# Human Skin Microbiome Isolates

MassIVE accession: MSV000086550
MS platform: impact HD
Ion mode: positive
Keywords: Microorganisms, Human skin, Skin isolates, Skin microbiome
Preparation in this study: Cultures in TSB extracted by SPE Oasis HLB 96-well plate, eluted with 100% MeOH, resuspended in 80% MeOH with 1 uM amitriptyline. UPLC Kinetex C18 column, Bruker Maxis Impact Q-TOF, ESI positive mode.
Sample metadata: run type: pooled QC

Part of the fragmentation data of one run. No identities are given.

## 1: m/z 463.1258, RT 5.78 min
149.0195=7, 167.0322=7,
207.0125=16, 223.0452=51,
224.0463=13, 225.0249=90,
226.0257=20, 227.0208=9,
266.9841=6, 281.0372=26,
282.0386=8, 283.0183=10,
284.9960=13, 297.0682=5,
299.0489=100, 300.0495=31,
301.0470=15, 355.0597=8

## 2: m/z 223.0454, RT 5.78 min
73.0119=7, 91.0243=3,
150.9969=7, 162.9462=3,
164.9592=4, 169.0134=7,
176.9617=3, 189.0022=4,
190.9796=62, 191.9824=9,
192.9779=4, 196.9544=8,
207.0132=65, 208.0161=5,
208.9918=100, 209.9938=12,
210.9910=12, 214.9658=4

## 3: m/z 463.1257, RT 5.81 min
149.0199=8, 167.0316=9,
207.0126=17, 208.0132=5,
223.0456=54, 224.0464=13,
225.0251=94, 226.0255=20,
227.0202=11, 266.9839=7,
281.0374=28, 282.0381=8,
283.0199=8, 284.9965=16,
299.0490=100, 300.0495=30,
301.0470=15, 355.0612=8

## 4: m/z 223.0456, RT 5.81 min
73.0124=11, 132.9888=5,
154.9976=5, 169.0128=12,
170.9913=5, 190.9801=63,
191.9799=8, 192.9753=7,
196.9543=6, 207.0125=51,
208.0123=9, 208.9915=100,
209.9921=15, 210.9920=11,
214.9661=6

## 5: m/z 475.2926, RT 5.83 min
147.0930=2, 174.9937=2,
207.0130=3, 223.0449=5,
225.0250=10, 251.0311=100,
252.0362=14, 269.0410=2,
281.0368=3, 299.0479=11,
307.0975=87, 308.1000=17,
309.0977=1, 325.1071=1,
363.1623=64, 364.1662=18,
365.1685=2, 419.2256=4

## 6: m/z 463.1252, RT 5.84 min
149.0193=8, 167.0317=7,
207.0131=18, 223.0455=45,
224.0464=13, 225.0249=100,
226.0261=20, 227.0217=13,
266.9844=6, 281.0367=23,
282.0368=7, 283.0184=8,
284.9962=14, 299.0492=90,
300.0491=25, 301.0464=15,
302.0447=4, 355.0605=6

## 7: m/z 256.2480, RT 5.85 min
69.0342=2, 88.0429=11,
102.0604=10, 116.0789=4,
130.0966=1, 158.1314=2,
172.1467=1, 186.1658=3,
200.1781=2, 256.2475=100

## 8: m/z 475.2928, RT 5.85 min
147.0903=2, 174.9959=2,
251.0305=100, 252.0340=19,
269.0426=3, 299.0457=1,
307.0970=82, 308.1001=16,
309.1041=1, 363.1633=66,
364.1660=17, 365.1700=2,
381.1780=2, 419.2258=2,
420.2280=1

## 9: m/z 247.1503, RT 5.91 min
83.0279=5, 105.0425=7,
107.0292=10, 120.0518=36,
124.0586=100, 148.0604=25,
154.0487=20, 165.0878=6

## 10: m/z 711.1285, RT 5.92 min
86.0620=7, 129.0724=5,
194.9822=5, 225.2009=3,
231.0625=7, 302.1018=5,
417.1446=3, 519.2561=4,
520.2629=3, 523.4663=13,
524.4778=4, 711.1304=100

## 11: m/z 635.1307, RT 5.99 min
225.0289=2, 283.2517=3,
302.0516=2, 353.2549=5,
355.0577=2, 356.0571=2,
357.0604=5, 519.2540=2,
617.1240=2, 618.1194=3,
633.4561=4, 635.1272=100

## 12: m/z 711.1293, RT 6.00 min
167.0312=2, 231.0643=2,
353.2532=2, 359.0139=3,
360.0241=2, 361.0125=2,
523.4702=6, 524.4716=2,
537.4866=3, 693.1257=3,
708.3658=2, 711.1295=100

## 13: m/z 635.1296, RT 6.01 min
225.0263=5, 283.2475=5,
356.0602=3, 357.0580=6,
358.0624=3, 431.0769=4,
633.4564=5, 635.1287=100

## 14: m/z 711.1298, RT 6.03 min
302.1037=4, 359.0174=6,
360.0238=3, 523.4695=7,
524.4717=7, 537.4852=5,
711.1286=100

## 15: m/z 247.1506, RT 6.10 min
98.0255=5, 107.0314=6,
111.9957=5, 120.0526=24,
124.0588=100, 125.0600=8,
148.0628=22, 153.0377=4,
154.0491=8, 165.0886=9

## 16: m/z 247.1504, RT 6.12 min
70.0285=5, 98.0280=5,
120.0524=16, 124.0588=100,
125.0623=9, 148.0616=22,
153.0415=4, 154.0481=19,
165.0877=3

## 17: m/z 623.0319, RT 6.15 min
289.9304=9, 290.9146=6,
291.9252=5, 331.9435=13,
351.9495=9, 353.9449=6,
373.9537=5, 393.9627=26,
413.9707=17, 415.9659=15,
455.9811=19, 457.9799=6,
475.9891=23, 477.9844=43,
540.0038=100, 541.0052=10,
558.0150=35, 623.0317=86

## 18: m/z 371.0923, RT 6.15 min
73.0107=20, 91.0238=11,
149.0191=6, 167.0314=8,
266.9841=46, 267.9858=8,
268.9638=30, 270.9643=7,
281.0354=17, 283.0154=12,
284.9954=100, 285.9945=12,
286.9929=13, 299.0491=32,
300.0462=9, 301.0482=7,
303.0061=15, 355.0617=6

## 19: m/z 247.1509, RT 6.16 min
98.0285=5, 107.0297=4,
120.0528=20, 124.0584=100,
148.0612=23, 154.0491=12,
165.0896=7

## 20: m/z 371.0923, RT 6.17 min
73.0113=28, 91.0254=12,
149.0193=13, 167.0320=10,
225.0251=9, 266.9843=49,
267.9836=12, 268.9634=41,
269.9642=9, 281.0357=14,
283.0165=19, 284.9956=100,
285.9958=26, 286.9940=14,
299.0484=45, 300.0501=11,
301.0468=7, 303.0066=14

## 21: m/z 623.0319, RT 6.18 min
125.9637=4, 287.9337=4,
289.9298=7, 290.9145=5,
331.9442=14, 351.9502=9,
353.9467=5, 393.9624=24,
413.9698=14, 415.9658=13,
455.9823=22, 457.9764=6,
475.9892=22, 477.9850=38,
540.0038=100, 541.0049=9,
558.0143=32, 623.0317=88

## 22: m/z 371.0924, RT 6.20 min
73.0112=28, 91.0247=10,
149.0195=12, 167.0321=11,
169.0119=6, 266.9843=46,
267.9849=11, 268.9646=37,
269.9646=9, 281.0369=16,
283.0176=16, 284.9959=100,
285.9959=25, 286.9943=15,
299.0493=42, 300.0490=9,
301.0462=8, 303.0064=10

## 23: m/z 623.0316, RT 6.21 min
269.9223=5, 287.9348=5,
289.9306=8, 291.9256=5,
331.9418=13, 351.9503=9,
353.9465=5, 393.9627=26,
413.9695=15, 415.9659=13,
455.9825=22, 457.9769=6,
475.9888=21, 477.9853=39,
540.0032=100, 541.0067=10,
558.0145=33, 623.0308=86

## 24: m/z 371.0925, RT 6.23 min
73.0113=32, 91.0243=11,
149.0200=12, 167.0323=12,
266.9837=56, 267.9848=11,
268.9630=38, 269.9641=8,
270.9610=7, 281.0353=12,
283.0168=20, 284.0185=8,
284.9953=100, 285.9977=25,
286.9932=19, 299.0487=51,
300.0488=12, 303.0078=10

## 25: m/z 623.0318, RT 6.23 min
269.9227=5, 287.9346=4,
289.9297=8, 331.9425=10,
351.9490=9, 353.9487=4,
373.9556=4, 393.9629=20,
413.9691=15, 415.9648=13,
455.9821=19, 457.9768=6,
475.9889=21, 477.9843=35,
540.0032=100, 541.0060=8,
558.0151=32, 623.0314=86

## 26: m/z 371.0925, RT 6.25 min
73.0111=29, 91.0245=8,
149.0200=8, 167.0336=17,
169.0097=7, 250.9525=8,
266.9843=41, 267.9823=13,
268.9662=43, 269.9674=9,
281.0377=12, 283.0183=30,
284.9964=100, 285.9973=25,
286.9944=11, 299.0490=34,
300.0508=10, 303.0077=11

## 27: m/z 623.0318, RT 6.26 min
125.9638=5, 269.9226=5,
289.9297=7, 290.9130=4,
331.9419=11, 351.9496=9,
353.9460=5, 393.9623=22,
413.9705=15, 415.9651=13,
455.9827=20, 457.9785=6,
475.9889=22, 477.9850=37,
540.0037=100, 541.0057=10,
558.0139=34, 623.0312=88

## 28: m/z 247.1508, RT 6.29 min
107.0279=6, 120.0524=20,
124.0592=100, 125.0628=4,
148.0614=34, 154.0517=4,
165.0895=15, 189.0933=5

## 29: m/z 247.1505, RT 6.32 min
83.0255=5, 98.0288=5,
107.0295=17, 120.0517=10,
124.0587=100, 125.0617=8,
148.0622=21, 149.0643=3,
153.0397=3, 154.0496=5,
165.0899=4, 230.1236=3

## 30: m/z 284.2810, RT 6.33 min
69.0342=3, 83.0511=5,
88.0424=12, 93.0363=2,
102.0596=9, 111.0500=2,
116.0777=3, 130.0968=4,
257.2548=5, 284.2799=100

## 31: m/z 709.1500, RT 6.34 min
73.0118=2, 223.0452=2,
224.0440=2, 225.0504=2,
281.0393=2, 284.9948=4,
299.0479=2, 299.2454=2,
355.0593=6, 356.0632=4,
357.0581=8, 358.0595=3,
359.0157=2, 361.0179=2,
381.2908=3, 431.0844=3,
523.4690=5, 709.1481=100

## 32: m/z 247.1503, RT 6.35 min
98.0279=4, 103.0250=3,
107.0307=7, 120.0514=8,
124.0590=100, 125.0619=4,
148.0611=17, 154.0496=7,
165.0895=12

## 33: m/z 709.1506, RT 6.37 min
223.0435=3, 224.0483=2,
227.0216=2, 281.0366=2,
283.0291=2, 299.0499=2,
299.2477=2, 300.0478=3,
355.0604=5, 356.0612=4,
357.0603=11, 358.0506=2,
361.0206=2, 431.0872=3,
523.4678=5, 524.4705=2,
707.1902=2, 709.1497=100

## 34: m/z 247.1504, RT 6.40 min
83.0274=4, 98.0261=3,
103.0221=3, 107.0293=8,
120.0517=12, 124.0586=100,
125.0626=3, 148.0620=20,
154.0513=6, 155.0503=3,
165.0900=10

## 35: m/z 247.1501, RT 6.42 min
83.0267=5, 98.0281=4,
103.0235=3, 107.0289=5,
120.0526=8, 124.0589=100,
125.0629=3, 148.0620=20,
153.0452=3, 154.0473=11,
165.0889=7, 172.0944=4,
189.0922=5

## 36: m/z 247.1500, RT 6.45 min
83.0262=6, 98.0275=4,
107.0292=6, 120.0534=9,
124.0586=100, 125.0614=10,
148.0619=22, 154.0488=18,
165.0891=12, 172.0871=4

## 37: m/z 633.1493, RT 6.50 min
223.0456=12, 224.0469=5,
225.0348=8, 227.0226=4,
284.9956=11, 285.9959=6,
286.9936=8, 299.0500=11,
300.0498=5, 301.0473=11,
355.0609=15, 356.0605=12,
357.0574=24, 358.0586=8,
359.0208=5, 361.0157=9,
373.0893=5, 633.1501=100

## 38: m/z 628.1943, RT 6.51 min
73.0115=9, 223.0453=52,
224.0457=13, 225.0260=30,
266.9843=13, 281.0372=15,
284.9959=42, 285.9964=12,
299.0493=50, 300.0503=17,
301.0467=9, 355.0603=100,
356.0610=42, 357.0587=21,
359.0186=27, 360.0210=9,
371.0914=17, 429.0806=9

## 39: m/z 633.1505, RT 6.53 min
73.0113=4, 223.0457=13,
224.0459=8, 225.0391=10,
227.0233=4, 283.0351=4,
284.9961=11, 285.9962=6,
286.9939=11, 299.0502=11,
300.0495=8, 301.0474=12,
355.0603=16, 356.0604=15,
357.0584=30, 358.0585=8,
361.0165=8, 633.1497=100

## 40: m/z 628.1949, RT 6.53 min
73.0112=9, 223.0456=55,
224.0466=13, 225.0258=33,
266.9842=12, 281.0375=14,
284.9960=45, 285.9969=13,
299.0493=57, 300.0490=16,
301.0478=8, 341.0067=8,
355.0602=100, 356.0609=42,
357.0585=21, 359.0192=25,
360.0208=10, 371.0918=17

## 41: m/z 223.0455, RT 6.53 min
73.0119=6, 132.9857=4,
150.9995=7, 169.0125=10,
170.9903=4, 178.9416=3,
180.9577=3, 189.0025=3,
190.9809=64, 191.9782=5,
192.9772=7, 196.9547=7,
207.0130=55, 208.0131=6,
208.9920=100, 209.9930=12,
210.9918=10, 214.9677=4

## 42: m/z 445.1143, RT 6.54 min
73.0112=27, 91.0248=20,
147.0399=26, 149.0196=56,
167.0317=64, 168.0346=13,
207.0128=24, 225.0249=77,
226.0268=19, 324.9753=22,
325.9729=12, 341.0085=32,
342.0078=13, 342.9944=24,
343.9862=11, 359.0179=100,
360.0196=37, 361.0166=21

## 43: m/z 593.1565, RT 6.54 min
73.0110=18, 91.0247=12,
149.0195=27, 167.0325=28,
221.0652=29, 239.0780=54,
266.9829=25, 281.0362=16,
284.9952=88, 285.9968=27,
286.9938=16, 299.0489=63,
310.2972=18, 355.0600=100,
356.0605=38, 357.0573=24,
400.9795=15, 418.9873=17

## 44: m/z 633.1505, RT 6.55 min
73.0110=5, 223.0455=13,
224.0466=7, 225.0278=10,
227.0225=5, 284.9959=11,
285.9962=6, 286.9934=10,
299.0499=11, 300.0493=9,
301.0470=13, 355.0600=16,
356.0602=15, 357.0580=28,
358.0595=7, 361.0173=7,
373.0879=5, 633.1497=100

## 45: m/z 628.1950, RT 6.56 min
73.0113=9, 167.0320=9,
223.0456=55, 224.0463=12,
225.0257=33, 266.9843=14,
281.0375=14, 284.9963=46,
285.9967=13, 299.0491=54,
300.0493=15, 301.0472=9,
355.0601=100, 356.0606=43,
357.0579=22, 359.0192=27,
360.0196=10, 371.0913=17

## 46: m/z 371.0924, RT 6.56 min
73.0111=22, 91.0244=7,
149.0189=9, 167.0323=9,
225.0249=7, 266.9843=46,
267.9846=13, 268.9639=34,
269.9651=8, 281.0381=12,
283.0166=15, 284.9957=100,
285.9962=27, 286.9931=12,
299.0496=47, 300.0481=9,
301.0487=8, 303.0084=12

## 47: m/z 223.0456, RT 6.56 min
73.0110=4, 132.9869=3,
136.9825=2, 150.9982=7,
162.9476=2, 169.0112=10,
188.9997=5, 190.9802=60,
191.9813=6, 192.9774=7,
194.9735=2, 196.9548=8,
207.0127=62, 208.0129=8,
208.9923=100, 209.9934=10,
210.9900=7, 214.9682=5

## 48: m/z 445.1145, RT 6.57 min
73.0111=26, 91.0248=11,
147.0405=26, 149.0194=62,
150.0204=11, 167.0316=68,
207.0139=11, 225.0248=63,
226.0276=14, 299.0471=13,
324.9754=17, 341.0072=32,
342.0092=14, 342.9888=25,
343.9872=14, 359.0188=100,
360.0195=30, 361.0161=20

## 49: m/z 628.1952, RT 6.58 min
73.0112=12, 223.0455=54,
224.0465=13, 225.0254=36,
266.9838=15, 281.0371=15,
284.9959=50, 285.9968=14,
299.0491=58, 300.0497=17,
301.0470=8, 341.0070=8,
355.0599=100, 356.0605=40,
357.0579=20, 359.0188=28,
360.0195=10, 371.0909=15

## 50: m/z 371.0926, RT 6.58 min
73.0110=22, 91.0243=7,
149.0191=10, 167.0326=9,
250.9533=7, 266.9840=45,
267.9840=12, 268.9640=33,
269.9629=7, 281.0370=14,
283.0160=14, 284.9960=100,
285.9965=25, 286.9928=15,
299.0484=45, 300.0491=12,
301.0463=7, 303.0074=10

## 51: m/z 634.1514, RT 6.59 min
223.0445=5, 224.0451=4,
225.0413=6, 227.0231=4,
284.9962=5, 285.9974=4,
286.9939=5, 299.0494=5,
300.0500=5, 301.0467=7,
302.0478=5, 355.0608=6,
356.0608=8, 357.0585=13,
358.0588=11, 359.0548=5,
361.0166=4, 634.1506=100

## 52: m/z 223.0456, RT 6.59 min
73.0113=5, 91.0246=2,
150.9993=8, 169.0127=7,
178.9420=3, 180.9576=3,
188.9992=4, 190.9798=60,
191.9804=6, 192.9775=6,
194.9756=3, 196.9551=7,
207.0127=64, 208.0135=6,
208.9925=100, 209.9927=11,
210.9891=9, 214.9663=4

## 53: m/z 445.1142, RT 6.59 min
73.0110=39, 91.0242=13,
147.0399=30, 149.0195=59,
150.0208=11, 167.0313=66,
207.0125=12, 225.0243=70,
227.0099=11, 284.9943=12,
299.0493=12, 324.9763=23,
341.0072=34, 342.0103=12,
342.9908=19, 359.0179=100,
360.0183=31, 361.0180=14

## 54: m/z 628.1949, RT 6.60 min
73.0111=12, 167.0320=10,
223.0451=56, 224.0465=13,
225.0252=38, 266.9838=16,
281.0371=17, 284.9962=51,
285.9966=14, 299.0489=62,
300.0490=19, 301.0474=11,
355.0599=100, 356.0605=40,
357.0578=22, 359.0188=30,
360.0194=11, 371.0917=16

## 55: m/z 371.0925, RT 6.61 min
73.0111=30, 91.0245=10,
149.0211=8, 167.0324=12,
225.0275=8, 266.9837=43,
267.9857=12, 268.9643=33,
269.9639=7, 270.9615=7,
281.0369=12, 283.0157=15,
284.9957=100, 285.9974=15,
286.9924=10, 299.0494=47,
300.0500=13, 303.0083=11

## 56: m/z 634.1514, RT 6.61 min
223.0465=9, 224.0448=5,
225.0279=7, 227.0242=5,
284.9949=6, 285.9962=5,
286.9956=9, 299.0488=7,
300.0505=8, 301.0459=10,
302.0463=5, 355.0607=6,
356.0609=13, 357.0581=20,
358.0588=16, 359.0575=5,
361.0163=6, 634.1500=100

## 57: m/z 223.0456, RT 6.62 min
73.0110=6, 91.0238=6,
118.9703=3, 132.9869=8,
162.9465=3, 169.0110=13,
178.9442=3, 189.0007=7,
190.9801=66, 191.9824=5,
192.9808=3, 194.9733=3,
196.9592=4, 207.0128=62,
208.0124=3, 208.9928=100,
209.9925=16, 210.9896=9

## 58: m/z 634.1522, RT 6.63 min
167.0326=5, 223.0457=10,
224.0450=5, 225.0423=9,
226.0248=5, 227.0207=6,
284.9943=7, 285.9955=6,
286.9943=8, 299.0499=7,
300.0512=12, 301.0465=11,
302.0524=5, 356.0564=13,
357.0592=25, 358.0574=19,
359.0619=6, 634.1500=100

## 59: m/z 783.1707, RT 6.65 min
184.0504=4, 194.9822=8,
223.0468=8, 224.0462=4,
225.0325=3, 227.0187=3,
285.9983=3, 299.0508=8,
300.0493=6, 301.0465=5,
355.0604=9, 356.0586=7,
357.0582=11, 359.0195=4,
430.0806=4, 431.0795=3,
524.4702=3, 783.1691=100

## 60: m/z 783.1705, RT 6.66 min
184.0521=7, 194.9821=5,
223.0454=12, 224.0457=5,
225.0384=4, 284.9978=4,
285.9945=4, 299.0504=7,
300.0511=6, 301.0484=6,
355.0590=12, 356.0612=10,
357.0585=9, 359.0169=4,
360.0186=4, 430.0862=3,
431.0822=4, 783.1710=100
